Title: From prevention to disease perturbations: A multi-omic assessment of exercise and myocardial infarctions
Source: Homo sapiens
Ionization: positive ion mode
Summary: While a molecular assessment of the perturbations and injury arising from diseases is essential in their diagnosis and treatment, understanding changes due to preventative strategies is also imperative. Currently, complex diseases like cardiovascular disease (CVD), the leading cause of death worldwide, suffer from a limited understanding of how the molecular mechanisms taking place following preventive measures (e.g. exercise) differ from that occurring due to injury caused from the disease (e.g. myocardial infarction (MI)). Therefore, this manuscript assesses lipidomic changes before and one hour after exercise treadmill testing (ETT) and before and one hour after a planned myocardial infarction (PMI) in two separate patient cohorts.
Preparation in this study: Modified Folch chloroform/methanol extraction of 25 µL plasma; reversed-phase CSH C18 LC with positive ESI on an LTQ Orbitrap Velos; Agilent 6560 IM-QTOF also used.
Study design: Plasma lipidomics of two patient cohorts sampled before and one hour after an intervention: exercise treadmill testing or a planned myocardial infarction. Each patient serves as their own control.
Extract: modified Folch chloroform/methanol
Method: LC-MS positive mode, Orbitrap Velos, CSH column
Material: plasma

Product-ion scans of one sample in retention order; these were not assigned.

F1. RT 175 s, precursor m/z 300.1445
283.1039 [1000]
281.1566 [42]
272.2472 [146]
268.2109 [79]
265.1515 [32]
262.1591 [26]
258.1984 [46]
255.7165 [37]
242.1023 [32]
241.2398 [101]
240.1335 [45]
239.0192 [29]
228.1472 [23]
210.2400 [41]
186.1349 [34]
168.0873 [57]
164.9870 [28]
129.0856 [21]

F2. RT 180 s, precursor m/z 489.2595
480.8268 [394]
480.2119 [321]
472.0377 [585]
471.0068 [1000]
467.0648 [189]
453.0932 [423]
445.7818 [170]
445.0096 [288]
431.0453 [611]
430.3218 [248]
428.9472 [504]
425.1579 [241]
420.7345 [144]
415.2104 [169]
407.1092 [381]
403.9964 [204]
327.4024 [263]
315.2155 [209]

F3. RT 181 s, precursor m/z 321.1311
321.1349 [1000]
302.2693 [77]
272.2571 [95]
267.0511 [17]
262.8985 [39]
251.1662 [21]
204.9398 [24]
186.0532 [19]
181.2096 [17]
161.0961 [21]
128.9544 [36]
122.0809 [174]
104.9920 [57]

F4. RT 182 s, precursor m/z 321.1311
304.0136 [141]
303.1619 [1000]
302.3557 [538]
289.2099 [182]
285.2539 [296]
277.0860 [833]
263.2016 [312]
260.7664 [207]
257.2509 [171]
251.0885 [134]
215.2325 [183]
211.0132 [188]
209.1820 [124]
204.9473 [139]
195.1772 [564]
151.1570 [147]
133.1144 [156]
122.1158 [203]

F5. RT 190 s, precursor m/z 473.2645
456.2948 [145]
455.2528 [952]
454.5272 [217]
429.1779 [195]
428.3627 [194]
427.1805 [128]
415.0566 [1000]
413.0626 [572]
412.2545 [122]
396.8779 [131]
391.0961 [336]
388.0698 [282]
387.0996 [123]
385.2523 [155]
383.2205 [202]
372.3824 [132]
307.0121 [118]
292.0150 [152]

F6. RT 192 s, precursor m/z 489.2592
481.2286 [217]
477.6996 [345]
472.2920 [206]
471.4360 [941]
469.0711 [176]
453.0429 [530]
445.0685 [305]
431.4018 [417]
430.4672 [398]
429.0872 [1000]
427.0158 [208]
416.3266 [618]
415.2675 [814]
412.7722 [251]
404.9579 [188]
403.8452 [311]
327.2404 [185]
315.2088 [241]

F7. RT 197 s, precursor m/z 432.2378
415.2155 [1000]
414.5028 [207]
413.6945 [20]
401.2102 [43]
372.9520 [19]
371.9702 [36]
370.6957 [22]
368.0795 [19]
356.6715 [25]
346.8545 [45]
345.2079 [19]
322.9538 [70]
321.0414 [104]
320.0389 [25]
319.0486 [23]
268.1035 [22]
251.0403 [19]
120.1166 [33]

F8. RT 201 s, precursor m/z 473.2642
463.8958 [120]
461.9088 [199]
458.8511 [124]
455.8569 [63]
455.1552 [122]
454.2375 [195]
437.3050 [99]
435.2266 [53]
431.1455 [67]
428.2045 [109]
417.3132 [105]
415.2076 [1000]
413.1802 [118]
357.1626 [108]
306.1940 [78]
281.1571 [85]
227.1172 [83]
175.1822 [91]

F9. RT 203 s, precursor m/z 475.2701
457.3901 [201]
443.2629 [84]
438.9245 [120]
430.8957 [140]
416.9971 [233]
416.1952 [819]
415.1855 [1000]
401.2362 [82]
392.9416 [100]
390.9887 [55]
390.0946 [100]
389.0460 [73]
377.0520 [81]
351.3002 [174]
342.2704 [57]
325.2337 [106]
303.2172 [85]
255.0008 [44]

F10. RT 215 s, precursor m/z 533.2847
524.6600 [22]
516.2294 [29]
515.3134 [61]
514.5547 [53]
502.1021 [35]
501.1861 [1000]
500.5331 [77]
497.3762 [29]
496.7282 [22]
474.9918 [47]
473.1749 [206]
472.4861 [38]
469.1884 [969]
461.0402 [17]
459.4477 [19]
443.1264 [245]
399.0110 [23]
357.2068 [30]

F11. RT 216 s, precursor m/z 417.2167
399.2226 [19]
297.0807 [64]
296.0944 [146]
295.1604 [68]
279.1329 [24]
278.1324 [38]
277.0604 [25]
248.0763 [22]
133.9929 [25]
133.0482 [45]
128.0217 [31]
127.0173 [70]
121.0378 [66]
120.0527 [600]
119.0693 [1000]
117.0721 [18]
92.0389 [16]
91.0448 [33]

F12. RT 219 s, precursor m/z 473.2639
455.4229 [172]
453.9410 [187]
445.3599 [154]
443.2607 [85]
441.1468 [99]
438.2661 [344]
415.3438 [1000]
390.9629 [250]
351.2346 [120]
229.2694 [210]
204.0818 [59]
180.1730 [98]
134.1350 [51]

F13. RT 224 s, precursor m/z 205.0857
178.9605 [394]
164.9201 [1000]
143.8224 [425]
132.0330 [341]
129.9672 [358]
124.0790 [352]
91.1243 [323]

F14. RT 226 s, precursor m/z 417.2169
296.0652 [173]
295.0992 [119]
280.0880 [24]
279.0848 [16]
278.0892 [63]
277.0883 [36]
260.1068 [18]
248.1434 [22]
247.1109 [18]
151.1378 [24]
134.0557 [34]
133.0200 [46]
128.0712 [23]
126.9765 [94]
120.0520 [605]
119.0425 [1000]
117.0626 [18]
91.0997 [30]

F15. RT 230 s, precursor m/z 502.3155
493.7043 [35]
486.1529 [26]
485.3077 [283]
484.3091 [71]
483.5521 [37]
470.3792 [27]
467.2246 [25]
466.3482 [43]
444.2787 [35]
425.4295 [35]
415.1136 [1000]
400.3171 [33]
397.1737 [38]
368.3513 [30]
295.1220 [54]
280.3250 [78]
264.2895 [80]
119.0787 [44]

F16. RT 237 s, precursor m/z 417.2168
398.2101 [16]
296.0435 [177]
295.0959 [107]
280.1204 [25]
278.1230 [65]
277.0247 [39]
260.0291 [19]
248.0981 [23]
151.0142 [26]
134.0287 [33]
133.0328 [54]
127.9850 [27]
126.9790 [82]
120.0284 [625]
119.0643 [1000]
117.0584 [17]
109.0312 [13]
91.0944 [30]

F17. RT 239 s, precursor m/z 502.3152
493.8040 [27]
485.3667 [122]
484.4313 [59]
483.2392 [13]
467.5342 [21]
458.3255 [17]
457.2439 [29]
442.2027 [22]
439.5114 [17]
416.3065 [23]
415.2268 [1000]
295.2321 [35]
281.2567 [36]
277.1624 [24]
264.3275 [38]
256.2610 [13]
247.2609 [12]
119.1197 [31]

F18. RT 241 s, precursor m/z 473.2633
470.2962 [95]
455.2802 [73]
443.0588 [125]
415.2834 [1000]
414.2856 [75]
324.3990 [188]
320.1601 [55]
295.1799 [84]
256.9170 [52]
198.9117 [708]
175.1762 [133]
157.0927 [65]
127.0863 [135]

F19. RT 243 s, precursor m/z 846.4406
811.2529 [141]
788.3384 [643]
787.2205 [672]
786.3845 [1000]
785.5015 [200]
748.9578 [371]
746.2559 [256]
705.0477 [291]
623.1149 [420]
576.3601 [151]
575.4554 [161]
574.3788 [286]
549.7657 [271]
458.4758 [219]
438.2301 [305]
432.3457 [829]
415.2452 [342]
382.1970 [379]

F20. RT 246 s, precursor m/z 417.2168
398.2169 [16]
296.0697 [179]
295.0800 [109]
280.0750 [24]
279.0487 [17]
278.0553 [53]
277.0200 [30]
248.0939 [22]
247.0856 [15]
150.9987 [18]
133.9955 [25]
133.0255 [55]
127.9833 [25]
126.9713 [73]
120.0381 [615]
119.0338 [1000]
117.0662 [18]
91.0416 [35]

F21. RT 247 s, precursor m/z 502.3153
485.4169 [111]
484.2309 [30]
467.4027 [21]
457.2710 [20]
455.5041 [11]
416.1985 [20]
415.1625 [1000]
409.3308 [11]
397.2678 [20]
383.0732 [16]
368.2240 [23]
350.3112 [11]
295.0317 [27]
281.2707 [25]
264.2811 [55]
263.1366 [14]
247.2161 [14]
119.1496 [56]

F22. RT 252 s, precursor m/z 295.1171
277.7042 [15]
277.0916 [1000]
259.0657 [52]
247.1993 [42]
239.2467 [10]
235.1931 [22]
229.1482 [32]
151.0787 [234]
145.1006 [139]
133.0532 [864]
127.0061 [140]
109.0638 [21]
99.1253 [21]
96.9991 [162]

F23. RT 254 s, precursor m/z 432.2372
416.1982 [22]
415.2160 [1000]
414.3532 [167]
410.9168 [11]
405.9919 [15]
397.1971 [30]
396.2096 [193]
390.7811 [14]
387.0394 [40]
378.3518 [43]
373.0688 [20]
368.1693 [23]
322.9163 [18]
320.1295 [15]
318.7123 [17]
295.2221 [25]
283.8770 [10]

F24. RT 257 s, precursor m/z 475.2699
458.1523 [127]
456.9868 [642]
439.2961 [169]
438.3633 [109]
431.1041 [124]
430.4369 [147]
429.4310 [97]
419.3113 [93]
417.2214 [597]
416.3167 [701]
415.1125 [1000]
398.9332 [224]
359.1887 [273]
357.0341 [99]
353.2874 [86]
331.2077 [217]
303.0848 [153]
195.1387 [99]

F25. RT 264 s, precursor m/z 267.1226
249.0934 [1000]
235.2399 [148]
231.2499 [173]
225.1687 [188]
211.1647 [149]
209.1284 [81]
185.1800 [128]
169.1780 [278]
167.1192 [113]
161.0019 [318]
159.0399 [577]
149.0279 [199]
145.1019 [123]
123.0634 [246]
107.0610 [852]
101.0834 [727]
83.1152 [699]
71.0408 [271]

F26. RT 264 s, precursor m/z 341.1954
324.9846 [817]
312.2242 [387]
285.2775 [505]
265.7262 [453]
182.9445 [395]
164.9201 [932]
148.8564 [447]
128.9531 [1000]
109.1018 [631]
109.0826 [412]
95.0850 [783]

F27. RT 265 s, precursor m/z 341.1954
323.1783 [1000]
311.0586 [164]
309.1687 [153]
305.1018 [104]
299.2621 [575]
296.9749 [146]
285.2171 [808]
282.9624 [138]
281.0397 [198]
275.1170 [84]
271.1523 [200]
267.3105 [484]
251.8363 [116]
249.1349 [99]
248.3131 [76]
201.0007 [79]
165.0106 [138]
111.1080 [89]

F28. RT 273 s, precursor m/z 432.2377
415.2316 [1000]
414.3810 [459]
413.4091 [80]
404.7765 [28]
396.3011 [308]
387.2878 [235]
378.3643 [44]
374.8599 [40]
374.0172 [52]
372.2207 [83]
344.0624 [31]
343.3198 [32]
323.0021 [100]
321.9086 [40]
321.0316 [130]
320.0916 [39]
319.0565 [35]
211.0174 [31]

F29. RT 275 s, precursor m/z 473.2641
455.3517 [1000]
454.2922 [153]
442.0829 [192]
441.1662 [168]
437.0617 [188]
428.9867 [66]
416.8695 [57]
415.3322 [408]
412.9432 [287]
383.1868 [62]
357.1137 [91]
353.3247 [118]
321.2737 [89]
253.1767 [91]
213.2249 [66]
175.0948 [66]
138.8808 [58]
118.9421 [78]

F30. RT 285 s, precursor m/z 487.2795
470.0342 [284]
469.0537 [1000]
451.0423 [225]
446.0944 [206]
443.0242 [253]
442.2202 [158]
441.2241 [205]
430.2352 [119]
429.0706 [670]
428.0479 [211]
426.9460 [580]
410.7438 [129]
405.0792 [123]
402.8826 [125]
388.9749 [138]
371.1271 [152]
367.4110 [266]
357.1921 [118]

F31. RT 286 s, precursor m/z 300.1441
283.2581 [480]
282.1554 [980]
280.9604 [192]
272.1474 [342]
270.9247 [195]
265.1165 [117]
258.9774 [95]
254.2047 [145]
244.1421 [1000]
243.2054 [424]
242.1389 [190]
239.1676 [111]
229.2421 [67]
218.9459 [123]
216.2412 [75]
187.1785 [72]
171.1849 [62]
164.8421 [106]

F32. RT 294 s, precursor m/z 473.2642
456.1725 [241]
455.2648 [1000]
454.4836 [102]
437.1423 [502]
435.0518 [148]
432.0068 [76]
428.9669 [232]
427.3721 [106]
419.3543 [130]
415.6574 [135]
414.8474 [167]
414.2267 [134]
413.0142 [416]
412.1652 [109]
397.1514 [96]
371.0723 [99]
357.1213 [192]
341.1588 [110]

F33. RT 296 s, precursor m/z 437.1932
420.4342 [347]
419.4236 [1000]
418.6977 [407]
409.2363 [92]
401.1280 [354]
396.2199 [168]
395.0432 [102]
393.0697 [115]
379.0887 [255]
377.0209 [475]
355.0871 [212]
352.0169 [190]
319.0199 [134]
303.1634 [283]
283.0898 [122]
211.1991 [127]
210.2654 [286]
140.1107 [287]

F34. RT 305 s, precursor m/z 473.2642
464.9194 [185]
463.9174 [151]
456.0609 [230]
455.1504 [1000]
440.4491 [73]
437.1953 [151]
427.3338 [130]
419.3668 [95]
417.2664 [116]
414.9040 [393]
413.1505 [285]
412.2646 [143]
409.4613 [112]
388.1114 [133]
387.0297 [69]
357.2253 [133]
343.2473 [101]
306.8104 [125]

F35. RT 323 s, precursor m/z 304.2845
287.1929 [125]
286.2490 [195]
285.3470 [12]
256.2642 [165]
122.0490 [1000]
118.0854 [46]
106.1369 [16]
85.1199 [29]
74.0526 [70]

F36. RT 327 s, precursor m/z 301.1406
301.1449 [1000]
284.2527 [57]
283.1476 [240]
282.2958 [107]
269.0774 [34]
265.2103 [20]
259.0786 [27]
255.1331 [64]
245.0571 [133]
243.0404 [64]
242.1129 [44]
241.1837 [80]
240.2462 [137]
213.1830 [26]
198.0059 [26]
185.1071 [23]
168.0201 [19]
159.1130 [32]

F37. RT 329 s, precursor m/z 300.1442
283.0524 [585]
282.1893 [1000]
281.1209 [143]
272.3405 [118]
264.1051 [78]
259.0351 [103]
258.1224 [178]
254.1646 [105]
243.3081 [92]
242.0075 [52]
240.1367 [213]
214.9735 [68]
200.1899 [105]
198.8914 [50]
170.1341 [71]
168.1753 [73]
142.0564 [66]
132.1077 [134]

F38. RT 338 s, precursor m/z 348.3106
331.2021 [104]
330.2647 [372]
329.2868 [45]
312.2158 [29]
300.2769 [600]
289.0434 [30]
288.1690 [27]
286.3209 [43]
268.3271 [110]
261.3093 [36]
260.3169 [56]
256.2826 [1000]
242.2555 [68]
166.0757 [254]
162.1202 [31]
121.9974 [181]
88.0711 [50]
86.1175 [63]

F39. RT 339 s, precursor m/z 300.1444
283.2111 [412]
282.2260 [1000]
281.2417 [455]
268.2645 [189]
263.9553 [176]
259.0585 [217]
255.0882 [98]
254.2985 [192]
241.0601 [163]
240.1931 [242]
239.2139 [190]
225.2103 [227]
200.1496 [121]
199.0990 [149]
187.1766 [152]
167.9806 [95]
132.0587 [966]
101.1314 [130]

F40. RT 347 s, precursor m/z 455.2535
449.4357 [290]
437.3411 [1000]
408.8212 [345]
397.1232 [304]
227.8670 [231]
186.0585 [459]
139.9299 [230]
135.9710 [276]
133.0852 [627]
128.9542 [573]
103.0388 [444]
102.0674 [299]

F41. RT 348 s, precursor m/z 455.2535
446.9698 [114]
438.2504 [133]
437.1281 [743]
420.2552 [41]
419.2967 [146]
411.1416 [119]
409.2692 [41]
396.9025 [225]
395.1518 [279]
372.7992 [51]
371.1363 [56]
369.9853 [52]
356.9834 [92]
355.8863 [1000]
341.0097 [58]
337.1635 [47]
323.0492 [60]
228.0103 [45]

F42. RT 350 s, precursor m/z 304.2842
286.2476 [356]
268.3031 [35]
260.2943 [26]
256.8855 [40]
256.2328 [1000]
242.2940 [33]
122.0385 [493]
118.0405 [44]
104.1352 [12]
74.0302 [63]

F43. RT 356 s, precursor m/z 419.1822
410.6920 [136]
402.3063 [69]
401.3360 [1000]
400.4104 [216]
383.2854 [267]
382.3829 [159]
377.1676 [63]
373.2510 [89]
363.3210 [64]
361.2076 [76]
360.3352 [72]
359.2424 [166]
321.3128 [96]
312.0555 [65]
275.1255 [246]
159.1118 [172]
149.1226 [110]
127.1492 [156]

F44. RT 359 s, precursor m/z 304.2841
286.2541 [343]
285.1906 [17]
268.2960 [29]
267.2820 [10]
256.2635 [1000]
242.2302 [40]
224.2852 [11]
122.0134 [363]
106.1419 [11]
88.0980 [22]
86.1062 [26]

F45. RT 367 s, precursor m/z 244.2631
226.1312 [292]
212.2672 [14]
184.1810 [13]
85.1156 [150]
62.0550 [1000]

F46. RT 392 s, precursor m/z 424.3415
424.3463 [1000]
407.3263 [45]
365.2486 [133]
309.2237 [54]
295.2414 [61]
283.2021 [68]
281.1293 [50]
269.1366 [76]
263.2256 [145]
255.1731 [57]
245.2222 [239]
241.1350 [41]
193.1516 [48]
189.1325 [74]
175.1646 [67]
165.1268 [59]
161.1221 [49]
157.0546 [38]

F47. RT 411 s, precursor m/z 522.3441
522.3449 [248]
504.6515 [13]
504.3370 [117]
486.4056 [18]
461.2050 [108]
458.4084 [18]
401.4469 [15]
377.9809 [16]
339.2798 [31]
258.1098 [17]
186.0775 [256]
185.0769 [375]
184.0732 [1000]
167.9796 [30]
124.9997 [19]
105.1102 [136]
104.1067 [450]

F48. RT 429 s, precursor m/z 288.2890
106.0981 [1000]
88.1154 [216]
71.0958 [36]
69.9473 [37]

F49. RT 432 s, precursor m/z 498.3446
480.3661 [787]
479.3908 [674]
478.3712 [41]
186.0378 [204]
185.0571 [409]
184.0878 [1000]
124.9308 [15]

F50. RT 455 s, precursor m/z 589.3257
580.8543 [125]
572.3479 [104]
571.4008 [859]
570.4544 [245]
569.6931 [116]
557.4720 [159]
546.2200 [130]
545.3170 [191]
544.3945 [363]
531.2027 [1000]
530.3053 [115]
529.0861 [194]
518.3083 [203]
507.4065 [100]
335.1786 [301]
333.1453 [117]
311.1813 [147]
307.1651 [134]

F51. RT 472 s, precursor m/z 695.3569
650.9924 [79]
639.3494 [560]
617.4997 [87]
560.9315 [65]
547.0750 [68]
525.1645 [104]
355.0936 [66]
308.2622 [98]
295.2485 [65]
221.1325 [81]
185.0754 [140]
184.0732 [1000]
137.9676 [62]
116.8361 [61]
99.9277 [72]

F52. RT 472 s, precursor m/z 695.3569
678.5551 [283]
677.3164 [279]
659.4319 [164]
658.3560 [58]
657.5015 [83]
651.4876 [44]
639.3641 [1000]
637.4011 [182]
635.2458 [106]
634.2267 [51]
610.4982 [66]
591.0219 [42]
539.2521 [61]
467.2924 [36]
325.1443 [49]
308.2963 [68]
307.2623 [67]
184.0907 [250]

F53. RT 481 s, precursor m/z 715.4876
698.5385 [298]
697.3899 [442]
696.2663 [144]
679.1771 [222]
658.2878 [398]
657.4202 [681]
656.4902 [534]
655.4033 [1000]
630.3590 [345]
612.0929 [203]
599.2844 [111]
559.4015 [106]
545.4035 [117]
533.2730 [211]
435.1961 [138]
363.1777 [167]
325.1093 [256]
283.2641 [149]

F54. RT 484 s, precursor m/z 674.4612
672.3784 [517]
671.3796 [280]
657.5505 [155]
642.2324 [118]
527.2984 [418]
505.0344 [120]
471.2371 [370]
445.2694 [378]
433.1828 [215]
415.1737 [348]
323.1850 [941]
289.9655 [121]
267.1227 [989]
184.0732 [1000]
158.9980 [124]
133.1369 [128]
133.0855 [160]
104.1071 [287]

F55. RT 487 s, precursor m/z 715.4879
698.5972 [365]
697.5299 [398]
696.7541 [334]
679.3320 [192]
677.4653 [234]
659.3132 [272]
658.3298 [783]
657.1510 [1000]
655.4980 [714]
652.3243 [155]
639.2180 [513]
633.4849 [280]
631.2229 [228]
630.2316 [213]
612.1371 [419]
557.5812 [161]
533.3847 [374]
184.0349 [247]

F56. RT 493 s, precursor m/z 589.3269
572.4227 [202]
571.4220 [1000]
570.3123 [196]
553.2964 [145]
544.9933 [47]
531.2759 [420]
530.4802 [316]
529.2122 [298]
528.1965 [70]
507.2309 [76]
505.1790 [51]
504.3326 [705]
503.4847 [84]
469.3859 [52]
459.2892 [56]
417.1662 [57]
370.2800 [123]
309.0913 [50]

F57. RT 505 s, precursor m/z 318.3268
316.7549 [1000]
299.3784 [118]

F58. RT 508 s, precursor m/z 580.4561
580.4484 [111]
571.3045 [76]
562.4631 [66]
561.4788 [56]
543.4833 [20]
522.2173 [12]
520.2734 [12]
398.2317 [342]
322.2430 [22]
321.1975 [1000]
265.1579 [51]
221.1260 [28]
209.0944 [11]

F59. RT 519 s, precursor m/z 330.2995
330.2956 [666]
312.3302 [47]
270.2699 [1000]
244.2503 [314]
186.1070 [10]
87.0450 [195]

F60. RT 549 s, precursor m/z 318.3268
316.7259 [1000]
134.1638 [23]

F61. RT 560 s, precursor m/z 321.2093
321.2123 [1000]
303.3275 [279]
289.1971 [123]
285.0724 [56]
279.8928 [36]
279.0911 [40]
265.2217 [112]
263.0858 [46]
261.2260 [81]
233.1680 [53]
215.2654 [58]
209.1711 [49]
195.1517 [383]
177.0796 [32]
156.1690 [39]
151.1656 [33]
149.0771 [50]
133.1201 [69]

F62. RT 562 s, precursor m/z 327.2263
309.2361 [754]
295.2881 [373]
291.2661 [137]
285.0031 [163]
283.2194 [274]
281.2404 [126]
271.1550 [130]
268.3184 [223]
267.1290 [447]
253.2000 [528]
250.9247 [1000]
242.9885 [183]
239.1587 [167]
235.2479 [165]
221.1279 [356]
177.1290 [200]
137.0735 [156]
133.0358 [404]

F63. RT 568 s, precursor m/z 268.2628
266.1671 [25]
251.2454 [182]
250.1759 [145]
249.2991 [51]
236.2346 [38]
232.2509 [29]
224.9511 [15]
212.1356 [25]
209.9399 [26]
209.2049 [73]
193.1597 [29]
180.0898 [14]
176.0100 [19]
170.1368 [20]
152.9567 [32]
124.1656 [21]
100.1097 [1000]
72.0660 [31]

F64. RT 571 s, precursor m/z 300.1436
283.2080 [442]
282.3270 [1000]
272.2258 [908]
258.2932 [76]
255.1425 [51]
254.2665 [47]
250.1100 [31]
244.1461 [81]
243.2131 [41]
240.8717 [52]
240.0032 [156]
228.2761 [50]
205.2238 [31]
199.0508 [79]
186.1051 [47]
168.0455 [54]
118.0124 [39]
94.0743 [28]

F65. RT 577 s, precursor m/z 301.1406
301.1416 [1000]
245.0786 [12]

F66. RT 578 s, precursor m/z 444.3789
411.7694 [129]
401.8764 [95]
325.3277 [272]
324.3267 [194]
322.1946 [125]
300.1445 [291]
185.1535 [1000]
164.9208 [200]
145.1049 [195]
128.9533 [218]

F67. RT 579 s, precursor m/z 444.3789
427.3803 [814]
426.4377 [1000]
425.4657 [898]
416.3367 [410]
409.2058 [281]
408.0489 [253]
403.3112 [224]
397.4622 [259]
387.9185 [236]
386.8757 [244]
386.1106 [553]
385.0382 [422]
384.0296 [247]
359.9313 [378]
359.0237 [505]
325.3093 [475]
324.3297 [791]
185.2008 [833]

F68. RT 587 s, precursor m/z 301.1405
301.1414 [1000]
245.0776 [8]

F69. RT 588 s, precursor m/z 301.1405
283.1531 [759]
282.2841 [1000]
273.2776 [193]
270.7443 [64]
265.1099 [114]
259.8115 [94]
259.0346 [117]
257.1089 [165]
245.0684 [267]
243.0501 [91]
241.0157 [262]
240.2095 [254]
227.1547 [105]
202.9606 [68]
193.0044 [85]
185.0697 [56]
171.2011 [71]
153.1028 [89]

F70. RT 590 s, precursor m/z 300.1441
283.3008 [245]
282.2889 [1000]
281.2054 [53]
272.3248 [326]
269.2563 [13]
268.3214 [39]
265.1126 [32]
258.9252 [24]
257.0638 [33]
254.2158 [13]
253.0833 [20]
242.1376 [115]
241.1900 [65]
240.0683 [52]
226.2087 [21]
205.0101 [27]
168.1849 [14]
121.0796 [13]

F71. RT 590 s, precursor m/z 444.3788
325.3293 [305]
300.1436 [251]
299.3144 [83]
297.8092 [76]
267.2788 [74]
264.7829 [77]
251.9518 [82]
236.7409 [77]
205.1917 [87]
185.1533 [1000]
164.9206 [106]
145.1043 [139]
129.0910 [89]
128.9537 [263]
90.0593 [75]

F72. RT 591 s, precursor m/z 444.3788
427.3015 [417]
426.2073 [1000]
416.3633 [202]
412.1925 [130]
399.9953 [227]
398.3645 [120]
386.9435 [293]
386.0009 [400]
385.0578 [151]
384.2881 [320]
360.6992 [116]
359.1251 [438]
328.3732 [182]
297.2754 [137]
293.2061 [152]
270.2171 [169]
222.1697 [150]
185.1977 [891]

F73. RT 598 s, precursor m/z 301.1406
284.2008 [154]
283.2750 [1000]
282.3264 [416]
273.1842 [240]
272.3350 [788]
271.3117 [136]
257.2171 [60]
255.2945 [137]
245.1763 [562]
243.0381 [284]
241.0212 [552]
240.1135 [372]
238.8506 [81]
227.1879 [111]
219.0766 [76]
213.1385 [121]
199.1168 [66]
165.1115 [108]

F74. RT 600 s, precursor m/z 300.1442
283.2521 [483]
282.3421 [1000]
281.2117 [95]
272.3221 [690]
264.0205 [172]
258.1010 [116]
253.1863 [60]
242.2194 [154]
241.2920 [139]
239.9545 [152]
237.9407 [60]
230.2935 [48]
225.9386 [58]
215.0754 [68]
168.1314 [69]
144.1745 [35]
128.9587 [45]
111.0755 [49]
